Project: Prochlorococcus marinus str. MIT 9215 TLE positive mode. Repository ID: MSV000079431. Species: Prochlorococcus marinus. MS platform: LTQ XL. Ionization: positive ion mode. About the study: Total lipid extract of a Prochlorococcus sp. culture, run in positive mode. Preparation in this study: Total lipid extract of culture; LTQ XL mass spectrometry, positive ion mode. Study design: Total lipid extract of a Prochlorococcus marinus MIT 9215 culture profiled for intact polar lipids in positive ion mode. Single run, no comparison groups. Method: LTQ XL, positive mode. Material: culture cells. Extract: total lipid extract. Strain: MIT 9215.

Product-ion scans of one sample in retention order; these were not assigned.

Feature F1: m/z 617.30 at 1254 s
173.144	7
177.011	12
191.013	6
209.062	10
221.092	7
235.081	18
247.303	24
255.106	9
261.071	7
265.213	11
279.184	13
289.255	6
291.200	100
299.215	19
305.252	14
315.180	6
317.323	17
335.213	58
353.221	6
403.158	8
441.373	6
447.321	9
485.344	10
491.336	58
511.117	6
529.288	36
573.262	31
599.446	9

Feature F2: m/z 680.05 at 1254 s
291.286	3
535.247	10
536.256	3
537.579	3
661.310	100
662.346	28

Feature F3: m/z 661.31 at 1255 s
209.134	9
221.184	11
234.981	8
253.126	7
255.304	6
265.165	7
279.113	5
291.315	73
299.229	10
309.042	13
315.311	5
335.147	23
341.209	12
343.291	16
353.098	5
403.300	6
411.184	6
423.335	5
447.291	13
467.288	9
491.275	7
517.158	5
535.294	100
555.373	8
573.470	23
605.424	21
617.230	22
643.351	8

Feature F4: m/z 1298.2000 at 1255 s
481.512	21
493.525	17
494.356	11
495.518	10
507.457	76
509.479	13
519.578	15
521.436	70
522.413	8
533.581	10
535.460	11
547.579	29
549.362	10
609.217	100
610.353	15
611.359	9
750.153	9
1018.360	8
1019.516	12
1157.058	13
1159.051	8
1227.826	8
1250.920	9
1252.543	15
1255.304	9
1265.496	10
1278.431	10
1279.666	17

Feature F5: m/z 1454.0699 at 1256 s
1156.250	30
1258.285	25
1296.875	24
1304.922	26
1312.347	41
1313.402	29
1315.111	39
1335.187	24
1342.637	43
1352.750	22
1353.872	69
1355.121	30
1359.426	35
1392.247	23
1396.150	51
1400.024	27
1410.343	23
1416.052	26
1416.908	27
1417.919	64
1419.235	61
1420.069	64
1422.422	42
1430.734	28
1433.726	50
1434.882	46
1435.568	100
1436.666	46

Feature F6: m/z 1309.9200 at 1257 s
493.558	13
495.385	14
519.448	93
521.464	100
533.504	10
535.462	23
545.452	17
547.550	20
549.504	12
631.294	11
1029.699	15
1114.064	12
1115.107	11
1159.288	16
1160.558	15
1169.200	17
1170.236	20
1237.233	10
1247.616	11
1272.537	12
1275.389	17
1276.639	23
1277.776	18
1289.380	10
1290.118	21
1290.998	19
1291.828	36
1292.909	15

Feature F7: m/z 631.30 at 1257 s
177.087	11
191.056	6
217.250	5
221.064	13
235.154	9
243.173	6
255.317	8
261.268	26
265.108	10
279.098	13
297.207	6
299.171	10
305.243	100
309.207	5
315.120	6
331.326	19
349.261	62
353.249	7
359.337	10
403.323	15
437.164	9
455.080	6
491.294	56
499.460	11
543.345	30
556.276	9
587.377	32
612.927	7

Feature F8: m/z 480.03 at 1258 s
217.088	20
265.120	10
283.246	11
285.186	14
301.114	16
303.142	34
327.168	8
342.894	9
352.187	9
419.184	79
420.187	19
421.283	22
424.173	10
425.275	10
435.307	18
437.185	12
438.410	14
441.971	51
443.096	49
443.972	17
449.500	8
451.219	14
452.276	9
461.194	100
462.355	51
463.280	23
464.177	23
465.387	11

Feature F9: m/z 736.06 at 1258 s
478.429	11
505.298	14
506.309	13
542.129	26
546.409	37
548.217	11
563.564	19
593.506	19
594.682	20
643.253	18
661.972	13
663.295	21
673.765	13
675.839	20
676.471	12
677.341	10
689.450	26
690.429	15
692.359	14
699.275	14
700.360	27
703.271	21
704.440	11
708.517	10
716.477	31
717.501	70
718.465	100
719.439	16

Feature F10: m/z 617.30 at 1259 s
177.081	15
191.175	9
208.981	7
211.106	6
219.061	6
221.146	11
235.134	16
247.224	33
253.044	7
255.216	7
261.094	8
265.237	13
273.293	6
279.183	16
291.298	100
299.153	11
309.114	19
317.331	19
335.158	65
353.165	7
359.283	9
367.226	9
447.144	10
485.335	6
491.295	53
511.199	6
529.372	32
573.321	42

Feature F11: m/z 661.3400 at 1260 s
235.204	22
252.913	7
255.129	5
264.975	12
278.854	6
291.230	65
297.187	12
299.311	7
309.113	12
335.337	21
353.246	9
359.280	5
361.347	11
403.237	5
423.203	7
467.266	15
491.402	22
535.197	100
549.418	8
555.380	8
572.156	5
573.360	16
594.239	5
601.270	6
605.415	31
606.424	12
617.488	24
642.773	8

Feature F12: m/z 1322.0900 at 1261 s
505.420	15
521.523	28
533.447	19
545.477	28
547.530	24
549.517	14
756.335	20
774.278	17
811.573	14
877.986	20
978.051	25
989.993	33
1078.028	18
1089.992	50
1181.560	31
1182.737	22
1189.889	100
1191.011	28
1263.709	20
1275.536	18
1286.404	15
1288.712	20
1289.616	17
1290.798	15
1302.059	16
1302.846	26
1303.691	26
1304.609	35

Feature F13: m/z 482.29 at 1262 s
238.999	13
263.149	32
283.286	10
301.337	19
302.182	27
303.252	13
398.071	15
410.383	10
421.106	45
422.314	39
423.301	23
424.942	11
436.343	42
437.512	11
439.266	17
440.372	23
444.078	11
446.054	19
447.000	10
448.923	18
453.425	31
455.393	11
461.071	10
463.369	100
464.281	92
465.263	37
466.017	17
467.445	18

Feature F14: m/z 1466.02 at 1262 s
603.555	28
1186.610	36
1187.867	28
1270.460	36
1314.790	29
1325.063	39
1346.007	34
1346.824	27
1365.667	100
1366.721	72
1368.297	27
1371.276	37
1376.502	27
1385.128	28
1398.819	30
1405.425	78
1411.549	77
1417.341	29
1418.106	26
1419.874	41
1420.530	33
1425.941	29
1431.746	48
1432.742	27
1440.187	32
1445.847	50
1446.769	47
1447.882	60

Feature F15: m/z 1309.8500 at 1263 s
493.543	13
495.511	19
519.459	100
521.591	91
535.518	21
545.498	27
547.473	18
619.423	17
883.560	13
1029.512	15
1031.560	12
1081.656	11
1113.487	15
1145.030	12
1169.196	26
1170.192	16
1234.297	17
1249.868	11
1272.219	13
1273.213	22
1276.691	16
1277.748	17
1283.499	11
1289.630	27
1291.143	13
1292.024	20
1292.967	16
1293.923	11

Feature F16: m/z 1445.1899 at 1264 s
855.593	28
867.462	30
869.484	100
1164.623	45
1165.714	29
1303.664	53
1305.616	29
1309.781	29
1329.459	35
1345.053	27
1345.929	57
1346.981	37
1347.943	33
1371.026	27
1385.667	36
1387.970	41
1397.507	34
1405.392	34
1406.986	51
1410.906	40
1411.630	60
1412.610	43
1413.733	73
1417.214	30
1425.149	56
1425.856	44
1426.751	44
1427.758	30

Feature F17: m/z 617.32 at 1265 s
175.144	7
177.056	13
189.042	6
191.105	11
193.074	7
209.065	8
217.215	9
221.121	15
235.084	16
247.234	26
255.138	9
265.142	12
279.117	14
291.227	100
299.160	22
305.231	6
309.165	16
315.206	10
317.187	9
335.153	59
359.262	11
378.960	7
403.258	9
447.333	7
491.286	49
529.321	39
573.380	35
598.984	6

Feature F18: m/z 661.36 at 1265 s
221.075	10
235.150	11
255.164	8
265.121	14
291.211	100
292.286	7
299.170	9
309.107	12
319.288	12
335.188	23
341.240	7
343.324	9
361.223	9
379.027	10
423.274	8
429.135	7
447.287	15
449.480	10
467.338	14
469.102	8
491.291	7
517.374	7
535.260	92
555.523	8
573.369	27
605.539	23
617.337	35
643.272	12

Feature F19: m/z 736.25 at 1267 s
283.257	6
469.139	8
475.514	5
490.480	7
505.363	6
542.150	10
546.506	10
547.463	6
563.426	18
593.704	8
594.585	7
663.410	27
675.504	22
676.353	13
682.365	6
689.666	6
690.553	9
693.339	6
699.739	7
700.538	11
703.492	5
704.455	6
716.883	22
717.675	26
718.510	100
719.540	9
725.239	6
734.630	15

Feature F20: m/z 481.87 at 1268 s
263.221	16
283.241	10
302.687	25
303.328	36
342.106	4
346.990	14
366.998	5
398.416	7
421.228	13
422.470	11
423.353	7
435.339	11
436.532	7
437.523	6
438.422	9
439.200	5
445.189	7
447.214	11
449.282	8
450.688	5
453.341	8
454.258	6
455.255	6
462.276	7
463.237	29
464.044	12
464.918	100
467.077	6

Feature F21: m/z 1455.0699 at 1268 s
779.550	37
780.644	42
793.552	30
1157.437	46
1159.781	31
1175.400	36
1176.490	30
1224.899	37
1234.743	35
1312.701	36
1315.054	45
1324.334	29
1355.150	39
1356.241	67
1386.643	52
1389.374	30
1396.198	62
1407.553	46
1417.889	30
1419.733	46
1420.659	38
1421.630	100
1422.860	66
1428.618	44
1434.801	71
1435.813	54
1436.870	58
1437.601	54

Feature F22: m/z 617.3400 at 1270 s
175.078	8
177.096	13
217.103	8
221.059	11
235.073	18
247.276	28
255.054	7
265.129	14
273.260	13
279.225	15
291.192	100
299.282	19
309.059	7
317.262	19
335.214	61
353.237	6
359.315	9
387.155	7
397.315	8
403.119	8
423.074	7
441.299	7
447.326	10
485.359	7
491.337	42
529.381	28
573.333	41
599.092	11

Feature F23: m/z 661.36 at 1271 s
221.150	15
235.125	12
255.084	15
265.175	12
267.207	8
291.240	100
299.189	8
309.210	20
319.268	18
335.224	50
353.213	10
361.172	19
381.110	13
425.183	8
447.244	11
467.230	27
469.416	11
491.330	10
516.957	8
529.262	11
535.349	90
555.253	9
557.144	8
573.397	27
605.267	43
614.890	10
617.297	41
643.270	27

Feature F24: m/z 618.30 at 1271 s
177.041	19
211.104	11
221.127	17
235.100	15
236.110	15
247.244	20
248.253	19
265.097	16
266.229	12
279.165	16
280.117	26
291.193	86
292.337	100
299.266	29
300.210	11
309.002	15
318.251	24
335.204	37
336.169	65
344.232	10
403.013	10
404.281	11
486.409	17
491.243	23
492.198	71
511.956	11
530.346	56
574.293	65

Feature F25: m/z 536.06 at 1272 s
281.045	49
284.749	5
298.744	21
341.104	8
347.262	4
381.065	7
398.874	6
444.159	4
475.167	37
476.280	9
477.407	6
480.314	4
490.229	4
491.153	6
492.430	5
494.180	7
499.220	6
500.436	5
503.036	43
504.318	5
505.151	4
508.256	5
509.171	8
517.434	30
518.811	100
520.221	6
521.259	6
522.330	4

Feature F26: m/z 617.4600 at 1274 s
177.130	13
191.083	11
217.172	7
221.059	7
235.071	9
247.155	28
255.216	6
265.169	10
279.197	11
291.296	100
299.216	10
305.118	10
309.159	9
317.272	14
323.258	6
335.179	48
353.117	6
359.304	8
403.242	9
423.074	6
441.140	5
491.327	52
529.336	25
556.296	6
572.872	10
573.524	19
598.411	14
599.361	24

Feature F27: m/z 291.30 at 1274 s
84.876	15
129.113	4
147.053	48
151.110	3
162.965	4
164.906	12
203.207	2
219.250	3
247.281	100

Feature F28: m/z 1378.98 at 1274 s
760.399	28
779.641	24
1080.560	35
1081.559	46
1082.532	35
1098.502	85
1099.479	36
1100.593	58
1101.528	17
1238.258	19
1316.068	21
1319.121	17
1320.053	23
1330.809	21
1341.380	22
1342.345	18
1343.782	19
1344.668	36
1345.806	36
1346.697	36
1348.562	19
1352.645	25
1354.845	20
1357.480	17
1358.722	100
1359.793	90
1360.777	65
1361.804	22

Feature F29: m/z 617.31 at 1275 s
175.082	9
177.112	14
191.144	6
209.031	6
221.052	9
235.070	13
247.184	25
255.009	7
261.228	8
265.109	8
279.171	12
289.333	6
291.300	100
299.196	21
305.167	9
309.167	12
317.196	22
335.259	63
343.146	6
359.299	6
397.327	6
403.253	10
447.142	6
485.302	8
491.222	41
511.092	7
529.441	30
573.346	32

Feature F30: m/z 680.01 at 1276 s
265.172	3
291.210	6
309.095	2
335.186	2
467.268	2
535.343	4
536.348	2
537.624	5
555.339	2
573.286	3
617.471	3
643.187	3
660.765	11
661.399	100
662.359	35
663.365	5

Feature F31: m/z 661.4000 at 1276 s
221.051	12
235.193	7
255.120	16
265.194	18
291.173	100
297.349	7
299.336	7
309.231	15
319.334	16
323.316	5
335.239	23
341.328	5
361.351	8
422.873	7
425.325	7
447.389	12
467.297	9
469.307	7
511.182	6
529.533	13
535.288	35
555.344	11
573.327	17
605.385	17
617.267	29
618.339	5
642.782	8
643.710	12

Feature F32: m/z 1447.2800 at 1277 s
841.577	24
842.493	32
856.487	25
867.411	33
868.622	58
869.499	100
870.499	88
871.434	22
883.689	25
895.518	24
896.552	28
1199.321	23
1289.810	23
1298.034	22
1357.237	32
1387.735	23
1395.473	23
1399.825	24
1400.970	23
1401.946	28
1409.747	30
1412.585	28
1413.326	24
1414.556	47
1426.659	25
1427.831	62
1429.246	40
1430.038	22

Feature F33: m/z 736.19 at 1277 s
283.196	6
469.292	10
475.340	11
541.932	7
546.563	8
562.961	7
563.588	16
593.550	30
594.548	32
595.605	9
661.461	6
663.501	44
675.750	12
678.169	6
682.324	7
689.511	9
690.489	10
691.494	8
699.514	8
700.629	13
703.409	8
704.336	9
716.520	8
717.192	25
717.803	9
718.456	100
719.436	10
734.587	11

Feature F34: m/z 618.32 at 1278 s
175.127	17
177.147	10
191.021	13
218.064	9
221.125	11
235.161	13
247.230	19
248.290	28
255.234	13
265.226	15
280.195	9
291.279	87
292.324	100
299.092	16
300.243	14
306.113	9
309.152	13
318.205	22
335.151	54
336.235	71
404.326	16
442.141	12
486.424	10
491.268	35
492.412	65
529.660	21
530.411	53
574.303	67

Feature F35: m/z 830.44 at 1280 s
261.215	3
341.322	89
353.294	79
443.260	3
517.392	5
535.542	3
551.032	5
603.546	3
619.010	6
619.702	100
634.948	3
636.018	14
636.955	9
637.675	19
674.143	3
690.054	4
691.245	5
744.517	3
771.553	2
792.995	3
794.383	2
795.563	10
798.645	2
811.397	3
812.290	5
813.363	4
816.371	3
817.555	4

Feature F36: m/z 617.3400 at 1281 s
173.105	5
177.071	15
191.073	6
211.205	5
217.079	6
221.071	15
235.088	17
247.256	20
255.037	11
265.055	12
279.097	16
289.269	6
291.287	100
299.285	23
305.232	5
309.174	10
315.154	5
317.048	16
323.215	5
335.150	48
359.217	5
397.085	8
403.309	15
447.342	7
485.309	9
491.185	31
529.254	27
573.278	34

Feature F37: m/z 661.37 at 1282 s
218.885	9
221.039	12
235.167	9
255.106	10
265.077	10
273.223	8
291.276	100
309.215	15
335.190	22
353.274	5
379.023	10
405.367	7
423.400	11
441.152	8
467.402	23
469.163	5
485.138	7
511.149	6
529.309	6
535.203	27
544.125	5
555.254	9
573.427	27
603.397	5
605.368	27
617.363	22
642.552	8
643.298	8

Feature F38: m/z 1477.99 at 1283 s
576.561	14
577.517	100
578.582	46
579.629	11
617.699	13
730.334	62
731.440	35
732.366	14
758.395	18
1198.377	20
1321.612	16
1360.891	19
1384.633	27
1385.321	19
1422.488	28
1427.140	20
1428.594	15
1430.592	13
1433.691	11
1434.777	25
1436.472	14
1442.385	20
1443.340	12
1446.671	11
1449.148	42
1458.646	28
1459.385	17
1460.232	15

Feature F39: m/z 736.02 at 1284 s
453.492	3
478.337	5
480.391	4
505.210	5
542.205	7
546.489	4
563.536	11
592.584	4
593.598	100
594.661	60
600.214	3
663.433	7
674.788	4
675.712	11
676.671	4
682.338	4
689.444	9
690.780	4
691.681	4
699.589	6
700.486	4
703.372	5
716.804	10
717.477	22
718.385	33
719.341	8
720.403	4
725.396	3

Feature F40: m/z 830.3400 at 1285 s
341.312	99
353.325	85
443.238	4
517.407	7
529.428	6
619.628	100
635.898	3
636.648	3
637.394	18
777.720	3
795.501	6

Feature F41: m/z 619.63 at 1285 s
176.971	6
179.217	11
187.197	3
191.196	9
205.038	4
207.244	6
217.243	2
221.242	8
229.144	15
249.217	2
261.218	28
264.203	5
265.131	9
267.199	25
279.293	68
285.307	3
293.242	5
307.280	4
339.400	3
341.410	100
346.328	5
391.686	3
415.144	2
545.622	30
546.298	7
563.443	5

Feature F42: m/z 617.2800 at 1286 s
175.004	7
177.115	12
190.995	7
209.206	5
221.012	8
235.031	10
247.259	24
261.091	4
265.189	12
273.250	6
279.056	11
289.226	7
291.157	100
299.253	23
305.135	4
309.216	11
317.209	17
335.238	56
353.140	7
361.062	4
366.962	5
403.230	12
441.299	5
447.245	6
491.260	44
529.339	35
573.415	23
599.501	6

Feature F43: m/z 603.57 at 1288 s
177.055	5
181.053	4
205.133	2
237.263	2
247.128	26
251.235	2
265.228	100
303.317	9
321.397	44
427.756	3
529.450	34

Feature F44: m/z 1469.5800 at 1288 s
577.606	55
740.405	67
747.417	54
752.668	48
768.460	82
794.756	58
1131.332	73
1184.577	62
1199.521	71
1200.304	85
1201.530	100
1303.705	63
1329.523	57
1369.720	60
1394.473	88
1407.883	86
1413.848	84
1421.829	48
1422.902	70
1423.996	48
1428.271	55
1431.618	63
1432.683	55
1434.950	70
1435.835	100
1437.688	52
1439.197	54
1450.709	60

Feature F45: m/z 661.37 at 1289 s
191.063	11
219.155	9
221.147	14
235.095	10
255.079	13
265.190	8
291.328	100
292.261	6
299.243	9
309.198	7
319.371	10
335.194	44
343.224	6
353.317	6
381.287	5
423.197	7
425.104	15
467.264	16
469.395	11
511.424	9
529.372	18
535.247	26
555.379	9
573.256	28
605.480	18
606.449	5
617.471	30
630.573	6

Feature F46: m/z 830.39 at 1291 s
341.333	88
353.407	76
443.225	5
517.408	7
529.432	3
619.551	100
635.631	3
636.664	3
637.500	17
777.625	3
795.661	5

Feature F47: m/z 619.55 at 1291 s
177.080	4
181.124	3
205.111	2
207.181	7
232.964	8
237.285	3
251.212	5
261.298	46
267.233	19
277.256	8
279.222	100
299.336	4
319.240	3
323.659	3
325.381	6
335.282	90
339.323	6
341.394	76
526.727	3
545.676	16
563.757	4

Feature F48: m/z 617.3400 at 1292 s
175.077	9
177.091	14
190.978	7
193.167	5
209.157	6
221.008	9
235.165	9
247.141	30
255.201	5
265.022	9
273.234	8
279.149	15
291.330	100
299.208	17
309.272	11
317.206	19
323.135	6
335.191	51
353.133	8
359.220	6
366.970	6
403.220	9
425.127	7
441.386	7
485.341	9
491.337	40
529.361	31
573.287	35

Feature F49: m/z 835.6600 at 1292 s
489.507	2
495.356	7
523.399	2
539.337	100
540.356	23
551.375	56
552.455	12
659.583	20
660.693	6

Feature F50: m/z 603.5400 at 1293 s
163.051	2
177.141	6
191.233	5
205.246	3
209.027	2
223.123	3
247.179	29
250.966	3
265.311	100
303.260	10
321.299	31
511.673	4
529.534	21
547.491	4

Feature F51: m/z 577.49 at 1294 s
163.191	5
165.002	8
179.143	4
191.155	6
209.200	3
219.211	4
221.249	6
223.216	4
237.196	8
239.112	32
247.219	21
265.212	100
279.322	3
295.362	7
303.360	8
313.242	5
321.308	31
322.224	3
502.480	3
503.586	22
559.636	2
